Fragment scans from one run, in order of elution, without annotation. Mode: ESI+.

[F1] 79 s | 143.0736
Major (>25%) | 143.0735
Moderate (5-25%) | 115.0545 / 117.0662
Minor (<5%) | 84.9598 / 91.0558 / 97.9672 / 98.0611 / 98.1082 / 105.9869 / 113.9620 / 116.0580 / 118.0640 / 125.0237 / 126.0487 / 128.0533 / 129.0548 / 140.0494 / 141.0565

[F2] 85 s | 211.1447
Major (>25%) | 211.1462
Moderate (5-25%) | 84.0805 / 84.9600 / 86.0967 / 103.0562 / 108.0540 / 110.0689 / 118.0682 / 120.0814 / 129.1060 / 130.1084 / 150.0546 / 151.0640 / 164.1092 / 166.0594 / 181.0798 / 192.0747 / 194.0832

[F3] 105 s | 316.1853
Major (>25%) | 84.0824 / 86.0980 / 87.0571 / 97.0320 / 110.0713 / 120.0826 / 129.1042 / 136.0649 / 152.0606 / 157.0950 / 201.1244 / 229.1556 / 235.1244 / 316.1857
Moderate (5-25%) | 126.0551 / 175.1198 / 185.0946 / 314.2219

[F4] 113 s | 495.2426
Major (>25%) | 259.1171
Moderate (5-25%) | 256.1080 / 260.1200
Minor (<5%) | 219.0716 / 228.0768 / 261.1212

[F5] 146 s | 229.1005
Major (>25%) | 181.0983 / 183.0928 / 229.0990
Moderate (5-25%) | 125.0716 / 182.1008 / 184.0962
Minor (<5%) | 84.0820 / 86.0975 / 115.0551 / 129.1017 / 142.0663 / 143.0715 / 153.1032 / 158.0971 / 168.0692 / 170.0604 / 188.0720 / 214.0858

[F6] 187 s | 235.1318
Major (>25%) | 235.1299
Moderate (5-25%) | 110.0713 / 112.0238 / 135.0983 / 139.0550 / 141.0733 / 164.0563 / 179.0708 / 187.0824 / 189.1667 / 190.0216 / 190.1285 / 192.1038 / 195.1281 / 196.1180 / 199.0346 / 217.0965 / 222.0933

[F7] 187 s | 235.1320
Major (>25%) | 235.1313
Moderate (5-25%) | 81.0718 / 143.0054 / 148.0542 / 149.0577 / 174.0891 / 177.0577 / 179.0393 / 190.1191 / 194.1077 / 207.0486 / 217.1635 / 221.0916
Minor (<5%) | 105.0322 / 109.0417 / 147.1136 / 169.1001 / 177.1289

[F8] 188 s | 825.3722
Major (>25%) | 825.3784
Moderate (5-25%) | 159.0951 / 417.1758 / 635.2932 / 823.3572
Minor (<5%) | 86.0950 / 120.0817 / 130.0613 / 142.9989 / 155.0717 / 183.1492 / 184.0650 / 195.0906 / 418.1615 / 431.1840 / 449.1777 / 465.2155 / 716.8375

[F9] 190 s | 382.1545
Major (>25%) | 182.0505 / 250.1136 / 382.1599
Moderate (5-25%) | 134.0457 / 155.0760 / 167.0273 / 183.0493 / 194.0502 / 251.1169 / 380.2718
Minor (<5%) | 140.0295 / 145.0825 / 175.1111 / 183.0680 / 184.0445 / 252.1060 / 263.1284 / 380.2416

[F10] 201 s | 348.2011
Major (>25%) | 79.0543 / 95.0536 / 108.0809 / 131.0582 / 138.0901 / 139.0090 / 152.1075 / 165.0734 / 184.0856 / 202.1088 / 227.1075 / 228.1279 / 229.1205 / 261.1212 / 266.1926 / 293.1716 / 346.1944 / 348.1971

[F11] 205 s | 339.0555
Major (>25%) | 339.0558
Moderate (5-25%) | 84.0812 / 131.0710 / 138.0907 / 139.0799 / 169.0793 / 188.0746 / 209.0787 / 281.2378 / 310.1647 / 337.1347 / 337.1631
Minor (<5%) | 112.0760 / 136.0984 / 177.0896 / 248.9322 / 305.1084 / 337.1105

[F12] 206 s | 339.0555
Major (>25%) | 256.1800 / 337.1192 / 337.1678 / 339.0572
Moderate (5-25%) | 171.0317 / 171.1121 / 181.0701 / 189.0622 / 190.0276 / 197.1152 / 198.1019 / 205.0699 / 209.0735 / 211.1198 / 229.0100 / 277.1545 / 278.1516 / 282.0504

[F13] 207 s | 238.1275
Major (>25%) | 154.0730 / 238.1265
Moderate (5-25%) | 99.0785 / 105.0697 / 112.9886 / 119.0850 / 123.0782 / 128.0570 / 131.9732 / 137.0324 / 164.0638 / 187.0829 / 190.0733 / 194.1200 / 204.0228 / 204.0865 / 207.1047 / 221.1982

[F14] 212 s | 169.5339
Major (>25%) | 158.0257 / 167.0311
Moderate (5-25%) | 75.0268 / 81.0711 / 95.0849 / 149.0203 / 158.2013 / 159.0293 / 160.0223 / 168.0307
Minor (<5%) | 123.0854 / 125.9653 / 132.0460 / 144.0661 / 150.0104 / 158.9318 / 158.9852 / 159.0653

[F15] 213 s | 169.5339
Major (>25%) | 158.0260 / 167.0322
Moderate (5-25%) | 93.0370 / 106.9850 / 111.9831 / 127.0770 / 130.0161 / 140.0155 / 140.1228 / 149.0209 / 150.0194 / 151.0399 / 152.0951 / 158.1726 / 159.0252 / 163.0164 / 167.0628 / 168.0308

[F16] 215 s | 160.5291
Major (>25%) | 158.0248
Moderate (5-25%) | 75.0252 / 93.0378 / 114.9531 / 130.9872 / 132.9631 / 133.0757 / 140.0161 / 149.0202 / 151.0217 / 159.0265
Minor (<5%) | 86.0957 / 128.0645 / 132.9857 / 140.0378 / 142.0837 / 145.0117 / 151.9899

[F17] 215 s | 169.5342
Major (>25%) | 158.0275 / 167.0311
Moderate (5-25%) | 75.0264 / 88.9537 / 109.0682 / 121.0747 / 123.0789 / 125.0415 / 126.1446 / 130.1572 / 130.9835 / 133.0172 / 136.0764 / 140.0135 / 149.0195 / 150.0095 / 151.0902 / 159.0258

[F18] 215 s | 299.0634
Major (>25%) | 267.0016 / 268.9799 / 285.0124 / 286.0121 / 299.0630
Moderate (5-25%) | 119.0825 / 178.9668 / 196.9765 / 224.0317 / 240.9513 / 250.9654 / 251.9724 / 262.0270 / 267.9987 / 269.9800 / 278.9739 / 287.0186 / 289.0418

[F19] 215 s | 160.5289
Major (>25%) | 158.0264 / 159.0229
Moderate (5-25%) | 75.0258 / 114.9537 / 128.9825 / 140.0161 / 149.0220
Minor (<5%) | 113.0602 / 115.0504 / 127.0350 / 129.0614 / 130.0682 / 132.9587 / 133.0878 / 141.0175 / 143.0565 / 146.9974 / 150.0063

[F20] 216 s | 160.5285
Major (>25%) | 75.0260 / 149.0210 / 158.0252
Moderate (5-25%) | 76.0298 / 86.0961 / 91.0595 / 93.0364 / 103.9184 / 114.9504 / 115.9516 / 130.9842 / 131.9829 / 133.0124 / 140.0148 / 141.9897 / 145.0852 / 149.0464 / 158.1961

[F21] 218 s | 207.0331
Major (>25%) | 191.0023 / 207.0341
Moderate (5-25%) | 118.9953 / 133.0141 / 151.0274 / 162.9697 / 163.9804 / 164.9875 / 178.9665 / 180.9438 / 189.0216 / 191.9979 / 196.9722
Minor (<5%) | 82.0629 / 120.9968 / 132.9239 / 168.0637 / 179.0027

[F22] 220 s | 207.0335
Major (>25%) | 191.0028 / 207.0338
Moderate (5-25%) | 84.9617 / 118.9982 / 125.9862 / 133.0139 / 160.9521 / 162.9706 / 178.9680 / 180.9794 / 189.0777 / 192.0025 / 192.9977 / 196.9757
Minor (<5%) | 115.0034 / 153.0278 / 164.9834 / 190.0286

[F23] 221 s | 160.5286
Major (>25%) | 140.0179 / 148.9952 / 151.0271 / 158.0264
Moderate (5-25%) | 75.0281 / 75.0557 / 93.0400 / 100.0297 / 114.9529 / 120.0565 / 131.0728 / 133.0159 / 139.0526 / 148.0565 / 149.0177 / 149.0450 / 150.9547 / 159.0232

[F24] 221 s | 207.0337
Major (>25%) | 191.0037 / 207.0341
Moderate (5-25%) | 86.0624 / 115.0022 / 118.9991 / 131.1083 / 133.0153 / 137.0087 / 139.0581 / 160.9557 / 162.9723 / 171.0017 / 178.9647 / 189.0215 / 192.0034 / 192.9961 / 196.9735
Minor (<5%) | 179.9546

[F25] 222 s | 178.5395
Major (>25%) | 114.9529 / 121.0784 / 158.0267 / 167.0298 / 169.0394
Moderate (5-25%) | 75.0244 / 107.0877 / 117.0692 / 123.0809 / 132.9680 / 137.0964 / 149.0202 / 151.0197 / 160.0747 / 161.0863 / 165.0248 / 168.0319 / 172.8537

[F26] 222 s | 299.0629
Major (>25%) | 178.9659 / 250.9674 / 267.0008 / 268.9793 / 285.0119
Moderate (5-25%) | 192.9823 / 196.9768 / 206.9959 / 222.9387 / 240.9494 / 268.0016 / 269.9828 / 270.9786 / 278.9747 / 286.0119 / 287.0078 / 299.0622
Minor (<5%) | 191.0023

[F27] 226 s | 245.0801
Major (>25%) | 245.0799
Moderate (5-25%) | 84.0822 / 106.0467 / 117.0696 / 131.0456 / 152.1075 / 158.1062 / 169.0890 / 174.9898 / 179.0380 / 204.1185 / 208.1082
Minor (<5%) | 148.0759 / 158.0241 / 169.0317 / 209.1570 / 233.0943 / 235.0618

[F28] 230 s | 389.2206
Major (>25%) | 389.2221
Moderate (5-25%) | 109.1010 / 387.2052
Minor (<5%) | 120.9961 / 123.1085 / 141.0234 / 142.0768 / 163.0984 / 167.0565 / 167.9991 / 171.0383 / 191.0037 / 241.1111 / 255.0980 / 279.0225 / 331.1086 / 366.8636 / 383.7050

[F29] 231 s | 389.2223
Major (>25%) | 389.2186
Minor (<5%) | 85.0846 / 91.0581 / 143.0556 / 147.0833 / 163.9902 / 167.0858 / 186.0930 / 221.0759 / 223.0607 / 240.0960 / 255.1169 / 264.1012 / 265.1087 / 333.1621 / 349.1294 / 364.0335 / 387.2026

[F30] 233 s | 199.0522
Major (>25%) | 188.9730 / 190.9506
Moderate (5-25%) | 79.0542 / 87.1001 / 91.0560 / 95.0872 / 111.9926 / 114.9560 / 116.9261 / 128.9529 / 132.9629 / 138.9502 / 143.0012 / 145.0668 / 158.0251 / 159.0151 / 160.0171 / 193.0611

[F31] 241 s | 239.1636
Major (>25%) | 109.1018 / 225.0429 / 239.1652
Moderate (5-25%) | 89.0568 / 131.0502 / 132.9748 / 139.1034 / 141.0721 / 145.1010 / 163.0748 / 171.0981 / 172.1682 / 193.0831 / 197.1379 / 199.0670 / 203.1477 / 207.0355 / 223.1683

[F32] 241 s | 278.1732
Major (>25%) | 251.0925 / 278.1770
Moderate (5-25%) | 80.9488 / 86.9779 / 88.0182 / 123.0375 / 143.0882 / 147.0123 / 151.0248 / 195.0846 / 200.9919 / 201.0206 / 207.0586 / 221.0815 / 252.1011 / 260.0944 / 263.1209 / 264.0916

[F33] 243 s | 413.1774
Major (>25%) | 413.1764
Moderate (5-25%) | 84.9589 / 86.0990 / 97.0657 / 98.0595 / 110.9749 / 119.0876 / 123.0427 / 146.0908 / 150.0663 / 157.0190 / 160.1055 / 202.0358 / 257.0357 / 280.1326 / 355.1351 / 390.1374 / 411.2022

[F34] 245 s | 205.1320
Major (>25%) | 98.0190 / 115.0057 / 115.0557 / 131.0433 / 139.0086 / 151.0248 / 152.0623 / 160.0743 / 161.0629 / 165.0257 / 170.1038 / 172.0696 / 178.1087 / 182.0678 / 188.0711 / 191.0014 / 196.1278 / 197.0111

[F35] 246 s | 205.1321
Major (>25%) | 83.0888 / 84.9585 / 132.0443 / 147.0310 / 161.0902 / 178.1234 / 188.0750 / 190.9986 / 205.1297
Moderate (5-25%) | 98.9818 / 119.0503 / 123.0751 / 140.9830 / 147.0038 / 155.0699 / 161.0557 / 178.9574 / 181.0977

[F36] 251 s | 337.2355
Major (>25%) | 337.2365
Moderate (5-25%) | 109.1028 / 125.0207 / 131.0757 / 137.0605 / 141.0223 / 149.0469 / 163.0173 / 179.0643 / 218.0850 / 222.1210 / 223.1138 / 225.0760 / 259.1335 / 313.1601 / 328.9611 / 335.1143 / 335.2231

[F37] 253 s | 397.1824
Major (>25%) | 397.1819
Minor (<5%) | 209.0767

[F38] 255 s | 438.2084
Major (>25%) | 397.1828
Moderate (5-25%) | 398.1874 / 399.1835 / 415.1929
Minor (<5%) | 123.0808 / 164.0731 / 179.0755 / 192.9607 / 299.1473 / 333.1562 / 412.6840 / 416.1901 / 417.1921 / 421.1859 / 421.6917 / 422.1868

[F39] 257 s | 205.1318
Major (>25%) | 109.0995 / 145.0959 / 176.0812 / 191.0051 / 191.1119 / 195.0538 / 205.1350
Moderate (5-25%) | 89.0626 / 134.0611 / 144.9922 / 154.9402 / 155.0727 / 157.0235 / 167.0329 / 169.0330 / 175.0289 / 183.0019 / 187.1266

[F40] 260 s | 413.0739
Major (>25%) | 413.0735
Minor (<5%) | 93.0700 / 95.0526 / 119.0843 / 120.0869 / 138.9588 / 150.8944 / 211.0894 / 251.0816 / 257.1233 / 270.2508 / 278.0811 / 315.0443 / 315.1294 / 324.2631 / 325.1859 / 327.1496 / 367.1709

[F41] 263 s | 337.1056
Major (>25%) | 337.1014
Moderate (5-25%) | 123.0860 / 130.0925 / 149.0582 / 152.9961 / 175.9924 / 177.0916 / 186.0472 / 209.0819 / 229.0724 / 277.1544 / 279.1920 / 289.1398 / 304.1399 / 319.1596 / 331.1216 / 335.1519 / 335.2137

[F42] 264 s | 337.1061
Major (>25%) | 337.1011
Moderate (5-25%) | 77.0380 / 87.0219 / 94.0730 / 97.0648 / 99.9871 / 117.0612 / 127.0427 / 144.0691 / 159.0176 / 162.1267 / 169.0762 / 175.0358 / 209.0780 / 222.1576 / 251.1253 / 277.1118 / 296.1470

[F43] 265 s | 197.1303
Major (>25%) | 197.1271
Moderate (5-25%) | 83.0837 / 98.0639 / 107.0859 / 116.9869 / 137.0980 / 139.1125 / 140.9485 / 141.1339 / 150.9744 / 153.0900 / 157.9870 / 163.0597 / 171.1136
Minor (<5%) | 105.0294 / 146.0686

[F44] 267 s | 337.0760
Major (>25%) | 337.0766
Moderate (5-25%) | 223.0650 / 281.0510 / 299.0620 / 300.0631
Minor (<5%) | 186.0304 / 187.0294 / 191.0012 / 195.0348 / 196.0332 / 207.0320 / 225.0444 / 248.9887 / 265.0215 / 267.0011 / 282.0520 / 297.0827 / 301.0620

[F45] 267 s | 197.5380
Major (>25%) | 186.0306 / 195.0360
Moderate (5-25%) | 75.0264 / 114.9534 / 130.9844 / 132.9629 / 151.0231 / 177.0242 / 187.0297 / 188.9720 / 196.0311
Minor (<5%) | 91.0552 / 133.0145 / 148.9925 / 167.0029 / 169.0099 / 169.0388 / 190.9534

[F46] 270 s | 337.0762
Major (>25%) | 299.0621 / 337.0769
Moderate (5-25%) | 195.0346 / 196.0347 / 223.0644 / 225.0447 / 265.0205 / 281.0535 / 300.0634
Minor (<5%) | 188.9725 / 191.0010 / 224.0391 / 226.0480 / 227.0400 / 248.9887 / 283.0375 / 297.0856 / 301.0622

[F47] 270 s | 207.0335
Major (>25%) | 191.0023 / 207.0344
Moderate (5-25%) | 118.9984 / 151.0250 / 162.9703 / 164.9878 / 175.9793 / 178.9655 / 189.0240 / 192.0031 / 192.9954 / 196.9758
Minor (<5%) | 133.0134 / 137.0084 / 180.9824 / 186.0332 / 194.0137 / 194.9964

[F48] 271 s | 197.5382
Major (>25%) | 186.0305 / 195.0350 / 196.0336
Moderate (5-25%) | 75.0263 / 114.9535 / 130.9841 / 133.0139 / 151.0257 / 177.0248 / 187.0286 / 188.9717
Minor (<5%) | 93.0372 / 132.9610 / 148.9950 / 150.9753 / 178.0257 / 186.1841 / 188.0102

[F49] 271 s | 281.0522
Major (>25%) | 248.9893 / 265.0228 / 267.0013 / 281.0530
Moderate (5-25%) | 91.0580 / 176.9846 / 179.0022 / 190.9995 / 192.9803 / 205.0176 / 207.0328 / 209.0121 / 223.0276 / 225.0452 / 226.0459 / 229.0050 / 249.9890 / 268.0003

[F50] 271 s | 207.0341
Major (>25%) | 191.0017 / 207.0335
Moderate (5-25%) | 75.0270 / 118.9981 / 133.0144 / 137.0076 / 151.0260 / 160.9563 / 162.9707 / 169.0383 / 178.9641 / 180.9851 / 192.0016 / 193.0042 / 194.0125 / 195.0355 / 196.9729
Minor (<5%) | 192.9805

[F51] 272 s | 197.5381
Major (>25%) | 75.0275 / 186.0303 / 195.0351
Moderate (5-25%) | 91.0564 / 114.9526 / 130.9833 / 148.9935 / 149.0480 / 177.0230 / 187.0275 / 188.9715 / 196.0316
Minor (<5%) | 115.9515 / 132.9624 / 167.0047 / 178.0379 / 188.0247 / 191.0022

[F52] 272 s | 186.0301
Major (>25%) | 186.0313
Moderate (5-25%) | 75.0248 / 86.0961 / 93.0410 / 98.0719 / 114.9520 / 125.9633 / 127.0747 / 130.9851 / 132.9633 / 148.9951 / 151.0244 / 154.0723 / 164.9639 / 168.0927 / 169.0338 / 177.0296
Minor (<5%) | 84.9965

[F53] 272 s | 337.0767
Major (>25%) | 337.0768
Moderate (5-25%) | 299.0622
Minor (<5%) | 186.0295 / 187.0322 / 195.0333 / 196.0358 / 207.0328 / 223.0659 / 225.0480 / 227.0413 / 248.9879 / 265.0203 / 267.0005 / 281.0511 / 283.0396 / 297.0862 / 300.0625 / 335.2224

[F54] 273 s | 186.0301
Major (>25%) | 114.9521 / 186.0316
Moderate (5-25%) | 75.0256 / 76.0274 / 84.9625 / 95.0830 / 109.0430 / 111.0795 / 115.0603 / 118.9682 / 130.9810 / 135.0092 / 140.0563 / 156.0578 / 167.0735 / 167.1440 / 177.0261 / 180.0198

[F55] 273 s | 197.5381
Major (>25%) | 186.0300 / 195.0356
Moderate (5-25%) | 75.0265 / 114.9533 / 132.9628 / 177.0264 / 187.0291 / 196.0318
Minor (<5%) | 91.0560 / 130.9832 / 133.0140 / 150.9775 / 167.0032 / 167.0573 / 169.1391 / 188.0303 / 188.9736 / 191.0045

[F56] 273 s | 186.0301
Major (>25%) | 186.0302
Moderate (5-25%) | 75.0268 / 84.9623 / 89.0599 / 114.9531 / 123.0120 / 127.0757 / 132.9607 / 151.0299 / 162.0063 / 164.9755 / 167.1094 / 167.1489 / 169.0377 / 170.0271 / 174.9225 / 177.0194 / 178.0267

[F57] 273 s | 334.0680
Major (>25%) | 186.0304 / 191.0030 / 195.0350 / 207.0340 / 223.0654 / 225.0438 / 299.0638
Moderate (5-25%) | 75.0265 / 188.9734 / 196.0325 / 208.0328 / 209.0138 / 224.0655 / 226.0458 / 241.0245 / 281.0510 / 297.0824 / 300.0648

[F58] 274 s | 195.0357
Major (>25%) | 75.0265 / 114.9538 / 151.0146 / 186.0274 / 195.0354
Moderate (5-25%) | 81.0013 / 104.0225 / 130.8875 / 133.0127 / 137.0629 / 138.0561 / 149.0467 / 150.9753 / 169.0869 / 177.0162 / 179.1465 / 184.9543 / 185.0125

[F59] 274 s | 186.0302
Major (>25%) | 186.0293
Moderate (5-25%) | 81.0723
Minor (<5%) | 75.0257 / 97.9913 / 106.0301 / 114.9548 / 115.9614 / 125.0936 / 125.9902 / 132.9622 / 138.9637 / 149.0470 / 151.0200 / 164.1135 / 165.0954 / 167.0559 / 167.1476 / 169.0851

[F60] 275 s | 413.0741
Major (>25%) | 413.0770
Moderate (5-25%) | 86.0723 / 100.1185 / 107.0928 / 123.0431 / 157.0242 / 193.1145 / 206.9822 / 222.9714 / 355.0670 / 369.0125 / 371.0470
Minor (<5%) | 117.0707 / 165.1298 / 171.0986 / 181.0836 / 322.9583 / 391.0570

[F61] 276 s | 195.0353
Major (>25%) | 186.0309 / 195.0368
Moderate (5-25%) | 75.0277 / 95.0916 / 107.0820 / 115.0898 / 123.0434 / 124.1115 / 130.9892 / 133.0560 / 135.0429 / 141.9401 / 148.9959 / 150.0787 / 166.0508 / 167.0621 / 168.9828 / 177.0209

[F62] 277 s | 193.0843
Major (>25%) | 99.9832 / 107.0535 / 111.0451 / 112.9907 / 123.0801 / 135.0412 / 170.0561
Moderate (5-25%) | 137.0978

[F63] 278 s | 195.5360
Major (>25%) | 75.0269 / 186.0301
Moderate (5-25%) | 76.0257 / 95.0829 / 107.0734 / 114.9514 / 121.0973 / 132.9630 / 133.0145 / 135.0420 / 148.9980 / 149.0485 / 155.0014 / 168.9848 / 169.1369 / 186.2101 / 188.9747 / 193.0184

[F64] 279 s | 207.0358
Major (>25%) | 191.0023 / 194.0167 / 207.0335
Moderate (5-25%) | 84.9590 / 97.0684 / 125.9850 / 133.0198 / 151.0241 / 165.9848 / 178.9636 / 180.9828 / 181.1402 / 186.0288 / 187.0231 / 188.9755 / 192.0049 / 195.0370 / 196.9772

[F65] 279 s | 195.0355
Major (>25%) | 151.0244 / 186.0319 / 195.0356
Moderate (5-25%) | 75.0238 / 91.0579 / 93.0370 / 114.9503 / 121.1029 / 123.0848 / 127.0101 / 131.0741 / 135.0441 / 139.0849 / 149.0502 / 149.0937 / 152.0280 / 155.9752 / 159.1213

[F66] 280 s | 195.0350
Major (>25%) | 135.0412 / 186.0290 / 195.0360
Moderate (5-25%) | 75.0243 / 97.9917 / 98.0624 / 109.9574 / 114.9544 / 121.0399 / 123.0906 / 133.0137 / 139.1156 / 144.0923 / 148.9959 / 152.9365 / 160.9959 / 169.1349 / 178.0897

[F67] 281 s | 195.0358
Major (>25%) | 75.0270 / 135.0466 / 186.0313 / 195.0343
Moderate (5-25%) | 81.0713 / 93.0366 / 98.0600 / 114.9529 / 123.0440 / 130.9865 / 132.0988 / 133.0858 / 138.0570 / 139.0068 / 146.0665 / 150.1146 / 155.1613 / 170.9827

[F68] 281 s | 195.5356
Major (>25%) | 177.0246 / 186.0307
Moderate (5-25%) | 75.0264 / 96.0564 / 101.0579 / 114.9510 / 130.9838 / 132.9630 / 133.0156 / 139.1135 / 148.9944 / 150.9760 / 153.1292 / 162.0948 / 169.1356 / 179.0034 / 188.9703 / 189.0422

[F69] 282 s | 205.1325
Major (>25%) | 191.0020 / 194.0173 / 195.0329 / 205.1305
Moderate (5-25%) | 111.9877 / 131.9868 / 133.0110 / 148.1063 / 149.1375 / 160.9565 / 160.9926 / 162.9401 / 164.9889 / 172.0443 / 176.9868 / 190.9495 / 195.0051 / 196.9733

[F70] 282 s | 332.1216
Major (>25%) | 207.0336 / 223.0637 / 224.0682 / 225.0446 / 297.0852 / 299.0623
Moderate (5-25%) | 113.0636 / 188.9711 / 191.0020 / 192.0061 / 195.0413 / 205.0000 / 206.9841 / 208.0328 / 209.0199 / 223.0154 / 281.0518 / 283.0347

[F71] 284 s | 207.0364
Major (>25%) | 186.0283 / 191.0031 / 192.0016 / 207.0374
Moderate (5-25%) | 115.0041 / 118.9993 / 129.0667 / 145.0806 / 151.0218 / 159.0678 / 162.9704 / 163.0064 / 166.9980 / 176.9860 / 180.9933 / 183.0027 / 192.9979 / 193.9854

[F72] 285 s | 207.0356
Major (>25%) | 191.0030 / 207.0336
Moderate (5-25%) | 80.0582 / 115.0048 / 132.9654 / 144.0014 / 151.0274 / 162.9714 / 169.0187 / 186.1564 / 188.0284 / 191.9982 / 193.0013 / 194.0157 / 195.0339 / 196.0108 / 196.9835 / 203.0184

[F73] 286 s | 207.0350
Major (>25%) | 191.0025 / 194.0169 / 195.0339 / 207.0333
Moderate (5-25%) | 84.9621 / 133.0143 / 137.0098 / 146.0422 / 158.0132 / 164.9830 / 178.9636 / 180.9857 / 186.0276 / 189.0189 / 193.0082 / 196.9755 / 197.0257 / 205.0070

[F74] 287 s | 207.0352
Major (>25%) | 191.0032 / 207.0339
Moderate (5-25%) | 75.0288 / 84.9614 / 88.9700 / 122.9783 / 125.0940 / 125.9856 / 133.0150 / 135.0126 / 164.9493 / 183.1026 / 186.0303 / 188.9795 / 189.0269 / 191.1203 / 191.9998 / 199.0349

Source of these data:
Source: Eggerthella lenta
Instrument: maXis
Preparation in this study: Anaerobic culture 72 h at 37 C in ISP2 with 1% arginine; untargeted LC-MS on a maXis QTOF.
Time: 72 h
Medium: ISP2 with 1% arginine
Method: maXis
Setting: anaerobic, 37 C
Strain: A2
Title: UCSF E lenta cultures of 30 isolates
Accession: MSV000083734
